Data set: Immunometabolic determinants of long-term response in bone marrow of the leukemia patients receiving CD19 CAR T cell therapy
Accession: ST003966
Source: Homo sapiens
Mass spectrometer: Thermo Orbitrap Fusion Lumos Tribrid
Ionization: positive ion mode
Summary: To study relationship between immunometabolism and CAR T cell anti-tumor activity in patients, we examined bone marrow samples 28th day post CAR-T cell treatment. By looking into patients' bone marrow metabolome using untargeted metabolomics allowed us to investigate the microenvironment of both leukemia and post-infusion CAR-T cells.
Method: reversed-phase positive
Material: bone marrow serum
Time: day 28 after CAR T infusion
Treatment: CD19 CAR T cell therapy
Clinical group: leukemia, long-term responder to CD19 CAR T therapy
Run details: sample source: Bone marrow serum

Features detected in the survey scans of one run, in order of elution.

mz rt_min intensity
921.4300 6.78 9.5e5
857.4695 6.79 1.8e6
857.3694 6.79 1.5e6
779.4276 6.79 1.5e6
714.7263 6.79 1.4e6
779.6092 6.79 1.4e6
714.6427 6.79 1.3e6
211.1441 6.79 1.3e6
714.5589 6.79 1.2e6
779.7013 6.79 1.2e6
857.5697 6.79 1.2e6
857.6695 6.79 1.1e6
952.5197 6.79 1.1e6
952.6322 6.79 1.1e6
430.2437 6.79 9.8e5
779.7917 6.79 9.6e5
952.4093 6.79 8.9e5
714.8098 6.79 8.8e5
857.2687 6.79 8.6e5
952.8545 6.79 8.3e5
1071.3346 6.79 7.7e5
1071.4589 6.79 7.4e5
779.3362 6.79 6.9e5
1071.5847 6.80 1.1e6
779.5187 6.80 9.5e5
304.2121 6.81 2.5e6
346.2224 6.81 2.1e6
971.3730 6.81 9.1e5
578.3382 6.83 7.1e5
126.1364 6.84 8.6e5
145.0352 6.85 8.9e5
608.3852 6.86 2.2e6
600.2664 6.87 1.7e6
284.2069 6.87 1.6e6
125.9862 6.88 1.3e6
416.2858 6.88 7.7e5
126.1364 6.90 9.8e5
730.7830 6.90 7.1e5
145.0352 6.91 8.9e5
154.9902 6.92 7.4e5
652.4118 6.92 9.4e5
125.9862 6.93 1.3e6
281.1748 6.93 8.2e5
424.2346 6.94 1.2e6
342.2487 6.95 7.5e5
325.2223 6.95 7.1e5
289.1649 6.96 3.4e6
311.1468 6.96 2.9e6
253.1435 6.96 2.6e6
271.1540 6.96 1.8e6
235.1330 6.96 1.3e6
193.1223 6.96 9.6e5
217.1224 6.96 9.0e5
123.0804 6.96 9.0e5
347.2041 6.96 7.3e5
237.1485 6.97 1.5e6
139.0754 6.97 1.3e6
601.2661 6.97 8.6e5
460.3119 6.97 8.1e5
305.1610 6.97 7.3e5
126.0913 7.00 8.4e5
301.1185 7.02 7.2e5
319.1290 7.02 7.0e5
663.2677 7.04 4.7e6
239.0915 7.04 2.6e6
336.1155 7.04 1.5e6
1325.5251 7.04 1.3e6
682.2409 7.04 7.2e5
386.2748 7.05 1.4e6
126.1364 7.05 1.0e6
793.4076 7.05 8.3e5
409.1793 7.06 4.0e6
125.9862 7.06 1.4e6
128.9507 7.06 1.3e6
167.0128 7.06 7.6e5
145.0352 7.07 1.0e6
139.9877 7.07 8.1e5
796.9341 7.08 8.0e5
206.0812 7.09 2.3e6
309.1312 7.09 1.6e6
269.1383 7.09 1.4e6
287.1490 7.09 1.4e6
130.0651 7.09 7.8e5
273.1674 7.10 2.3e6
251.1854 7.10 1.3e6
799.1021 7.10 9.6e5
798.9355 7.10 8.3e5
958.7200 7.10 6.8e5
698.7859 7.11 5.4e6
472.1525 7.11 1.7e6
255.1591 7.11 7.1e5
158.9613 7.14 5.5e6
430.3011 7.14 1.5e6
699.7801 7.15 2.6e6
301.1185 7.15 9.5e5
228.2324 7.15 7.8e5
416.2645 7.16 2.5e6
218.2116 7.16 1.3e6
474.3272 7.19 1.2e6
254.0594 7.20 7.9e5
638.7252 7.22 4.0e6
646.7101 7.22 2.8e6
650.7154 7.22 2.4e6
646.2078 7.22 2.1e6
1260.4766 7.22 1.5e6
1255.5215 7.22 1.4e6
630.7376 7.22 1.1e6
111.0202 7.22 9.3e5
178.2890 7.22 7.4e5
144.1747 7.25 1.2e6
234.2065 7.25 9.1e5
130.1590 7.25 7.7e5
366.0718 7.26 3.1e6
518.3533 7.26 9.2e5
274.1649 7.26 8.2e5
387.1626 7.27 1.1e6
194.0850 7.27 9.0e5
229.1436 7.28 7.0e5
868.5646 7.29 1.2e6
868.4393 7.30 1.2e6
926.3354 7.30 1.1e6
817.5921 7.30 1.0e6
868.5023 7.30 7.6e5
303.0866 7.31 1.4e6
650.2299 7.33 8.4e5
400.2907 7.34 7.6e5
310.2016 7.35 5.4e6
138.0550 7.37 6.3e6
309.0219 7.37 1.1e6
185.1150 7.38 4.0e6
107.0703 7.38 1.0e6
444.3170 7.40 1.1e6
130.0651 7.41 6.5e6
354.0719 7.45 4.9e6
1058.6919 7.45 3.2e6
891.3017 7.45 2.6e6
1221.3319 7.45 1.6e6
934.1409 7.46 5.7e6
992.4613 7.46 5.6e6
934.0815 7.46 5.3e6
835.8631 7.46 5.3e6
794.3713 7.46 4.9e6
882.3006 7.46 4.9e6
882.1883 7.46 4.8e6
756.3528 7.46 4.7e6
836.0210 7.46 4.6e6
934.2586 7.46 4.6e6
794.0699 7.46 4.5e6
992.5240 7.46 4.4e6
794.2710 7.46 4.4e6
992.6503 7.46 4.4e6
835.9164 7.46 4.3e6
882.5778 7.46 4.2e6
934.1995 7.46 4.2e6
794.1710 7.46 4.0e6
794.2206 7.46 4.0e6
934.3757 7.46 3.6e6
882.5220 7.46 3.4e6
1058.5583 7.46 3.4e6
722.1567 7.46 3.2e6
794.3212 7.46 3.1e6
1134.3121 7.46 2.9e6
992.7756 7.46 2.9e6
992.8384 7.46 2.8e6
836.1265 7.46 2.7e6
794.4220 7.46 2.6e6
835.7592 7.46 2.6e6
1058.7590 7.46 2.6e6
650.2295 7.46 1.5e6
488.3431 7.46 1.4e6
597.1820 7.46 1.3e6
143.0396 7.46 7.1e5
835.9681 7.47 5.4e6
756.4010 7.47 4.3e6
992.3983 7.47 3.5e6
1058.4901 7.47 2.9e6
882.4665 7.47 2.8e6
836.0736 7.47 2.7e6
756.4483 7.47 2.1e6
722.1120 7.47 1.4e6
756.3059 7.47 1.1e6
271.1725 7.48 8.6e5
756.2573 7.49 1.9e6
439.1884 7.50 4.8e6
402.2853 7.50 3.7e6
1053.3986 7.50 1.9e6
125.9862 7.50 9.9e5
615.1920 7.51 8.9e5
805.1855 7.52 6.4e6
715.6098 7.52 6.1e6
1105.9266 7.52 5.3e6
663.7588 7.52 4.7e6
715.4980 7.52 4.5e6
920.2108 7.52 4.1e6
919.4948 7.52 4.0e6
850.0786 7.52 4.0e6
804.6842 7.52 3.8e6
1106.2615 7.52 3.7e6
603.6909 7.52 3.5e6
805.4361 7.52 3.5e6
